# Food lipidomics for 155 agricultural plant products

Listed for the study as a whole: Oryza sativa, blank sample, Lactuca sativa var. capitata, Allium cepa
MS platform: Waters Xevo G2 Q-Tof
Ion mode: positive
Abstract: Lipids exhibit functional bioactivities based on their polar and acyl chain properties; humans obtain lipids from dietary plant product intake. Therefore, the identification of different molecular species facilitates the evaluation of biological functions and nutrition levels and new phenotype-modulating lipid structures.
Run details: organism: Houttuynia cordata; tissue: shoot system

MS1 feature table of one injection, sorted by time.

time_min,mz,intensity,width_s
9.55,199.164,5.7e2,5
9.55,846.777,4.3e2,8
9.55,740.622,3.4e2,6
9.55,427.367,2.9e2,5
9.55,217.192,2.7e2,5
9.56,708.664,2.0e3,5
9.56,203.177,6.4e2,5
9.56,980.878,5.6e2,5
9.56,363.310,5.5e2,3
9.56,859.784,4.5e2,3
9.56,1148.983,1.2e3,2
9.56,541.456,1.0e3,3
9.56,191.180,6.3e2,3
9.56,918.851,5.6e2,5
9.56,886.832,3.9e2,3
9.56,327.305,3.5e2,3
9.56,750.711,3.2e2,3
9.56,888.823,3.0e2,4
9.56,688.475,2.7e2,4
9.57,1053.970,9.4e2,4
9.57,171.153,3.8e2,4
9.57,919.834,3.5e2,5
9.57,397.380,1.3e3,1
9.57,1026.955,8.0e2,6
9.57,149.019,5.0e2,4
9.57,128.108,4.6e2,2
9.57,1400.289,4.3e2,4
9.57,1018.845,3.5e2,2
9.58,1052.945,1.2e3,2
9.58,690.503,4.5e2,11
9.58,190.958,1.2e3,2
9.58,1032.867,7.9e2,2
9.58,376.328,7.7e2,5
9.58,1149.019,7.3e2,4
9.58,301.218,5.2e2,3
9.58,392.292,4.9e2,5
9.58,1292.078,4.2e2,2
9.58,852.809,4.1e2,1
9.58,1048.894,3.2e2,2
9.59,147.933,9.9e2,8
9.59,386.400,6.0e2,4
9.59,139.122,4.5e2,5
9.59,1292.099,4.0e2,5
9.59,1190.008,3.2e2,4
9.59,1426.364,3.1e2,2
9.59,1077.933,2.7e2,3
9.59,844.778,2.7e2,4
9.59,1148.991,1.4e3,8
9.59,1034.894,4.0e2,3
9.59,1027.926,3.8e2,4
9.59,1105.923,3.1e2,3
9.59,710.671,2.8e2,3
9.60,1149.998,1.6e3,4
9.60,708.676,9.2e2,3
9.60,1053.942,8.8e2,3
9.60,1099.950,4.3e2,3
9.61,1024.898,9.2e2,3
9.61,1054.965,9.0e2,1
9.61,1052.928,7.9e2,3
9.61,1009.891,4.0e2,3
9.61,1047.888,9.4e2,2
9.61,536.438,8.5e2,3
9.61,167.035,4.9e2,12
9.62,391.284,1.7e3,80
9.62,190.961,7.9e2,4
9.62,1026.914,7.8e2,4
9.62,569.493,6.4e2,3
9.62,427.381,4.5e2,2
9.62,128.110,4.0e2,2
9.62,1150.012,9.9e2,2
9.62,874.788,4.5e2,2
9.62,279.155,4.3e2,4
9.62,171.150,3.0e2,1
9.63,397.385,7.6e2,3
9.63,1191.018,3.9e2,2
9.63,555.476,3.2e2,4
9.63,956.860,2.4e3,5
9.63,998.899,6.0e2,4
9.63,537.440,5.2e2,2
9.63,1156.026,3.0e2,3
9.63,570.506,2.9e2,3
9.64,1005.893,1.1e3,2
9.64,1049.904,5.0e2,4
9.64,125.112,3.8e2,1
9.64,832.816,3.4e2,2
9.64,149.029,3.1e2,2
9.64,1163.038,3.0e2,2
9.64,1024.929,9.1e2,2
9.64,883.836,8.0e2,1
9.64,1074.923,8.0e2,2
9.64,1009.922,6.1e2,3
9.64,739.623,4.3e2,4
9.64,1124.776,4.0e2,3
9.64,892.829,6.0e2,2
9.64,114.092,4.0e2,6
9.64,756.551,3.9e2,3
9.64,690.520,3.6e2,5
9.65,898.828,1.7e3,3
9.65,708.666,8.5e2,2
9.65,1138.987,4.8e2,2
9.65,151.123,4.6e2,5
9.65,997.880,3.3e2,2
9.65,1127.984,2.9e2,4
9.65,1008.909,1.3e3,3
9.65,1149.990,9.2e2,2
9.65,417.369,7.2e2,11
9.65,848.773,6.2e2,3
9.65,541.459,4.5e2,11
9.65,1010.905,4.5e2,2
9.65,998.914,3.8e2,3
9.65,897.831,3.4e2,3
9.65,1025.952,3.0e2,3
9.66,1073.940,8.5e2,2
9.66,847.748,7.4e2,3
9.66,171.149,4.9e2,4
9.66,392.282,4.8e2,2
9.66,1203.993,3.8e2,10
9.66,881.813,3.6e2,2
9.66,989.854,3.1e2,2
9.66,883.816,1.7e3,4
9.66,1163.984,1.6e3,10
9.66,1049.932,1.2e3,2
9.66,1052.930,8.0e2,4
9.66,1051.921,7.2e2,4
9.66,541.470,5.0e2,11
9.66,832.800,4.4e2,5
9.66,1060.952,3.8e2,3
9.67,872.579,2.1e3,9
9.67,1009.906,7.3e2,4
9.67,1136.973,6.5e2,5
9.67,924.876,5.9e2,4
9.67,139.123,3.7e2,5
9.68,1035.905,6.8e2,9
9.68,384.371,4.8e2,4
9.69,924.839,1.0e3,6
9.69,417.383,5.8e2,6
9.69,377.338,4.8e2,3
9.69,1205.021,4.4e2,8
9.69,766.738,4.4e2,9
9.70,1090.924,1.1e3,7
9.70,1074.941,7.3e2,5
9.70,873.593,7.1e2,5
9.70,1137.979,5.5e2,11
9.70,682.648,5.3e2,4
9.71,1162.981,1.9e3,9
9.71,1025.823,9.4e2,10
9.71,749.607,7.8e2,8
9.71,597.521,5.2e2,7
9.71,1110.771,4.5e2,5
9.71,844.778,4.4e2,6
9.71,1075.905,4.2e2,6
9.71,128.108,3.3e2,12
9.71,767.756,3.0e2,5
9.72,383.367,1.2e3,7
9.72,1138.962,3.4e2,6
9.72,767.653,3.1e2,6
9.73,1078.921,6.9e2,3
9.73,1075.930,6.1e2,7
9.73,597.530,5.8e2,10
9.73,884.835,3.5e2,5
9.73,125.104,3.1e2,5
9.73,1027.827,2.9e2,3
9.75,1088.925,2.3e3,12
9.75,908.827,1.0e3,8
9.75,190.954,7.3e2,4
9.75,1050.911,6.9e2,7
9.75,183.151,6.7e2,5
9.75,1151.980,6.6e2,8
9.75,1136.954,5.1e2,11
9.76,1051.837,9.4e2,4
9.76,427.372,8.0e2,9
9.76,569.485,7.6e2,5
9.76,880.826,6.2e2,6
9.76,909.855,6.0e2,8
9.76,1090.905,5.4e2,11
9.76,1150.994,4.5e2,10
9.76,171.145,4.4e2,8
9.76,1021.716,4.1e2,6
9.76,690.514,4.0e2,8
9.78,907.841,1.3e3,11
9.78,1111.748,1.2e3,8
9.78,1091.923,1.1e3,8
9.78,1137.769,9.5e2,7
9.78,1109.744,8.9e2,9
9.78,1060.901,3.4e2,7
9.78,338.345,3.3e2,15
9.79,906.851,2.0e3,10
9.79,1039.005,3.9e2,10
9.81,1089.931,1.2e3,13
9.81,848.759,1.2e3,5
9.82,1087.919,2.4e3,11
9.82,1138.769,4.8e2,11
9.82,859.759,4.2e2,7
9.82,974.893,2.9e2,10
9.84,1049.868,9.7e2,4
9.84,167.032,6.4e2,5
9.84,1131.996,5.0e2,9
9.84,670.653,4.9e2,7
9.85,806.796,1.4e3,6
9.85,1349.290,9.9e2,5
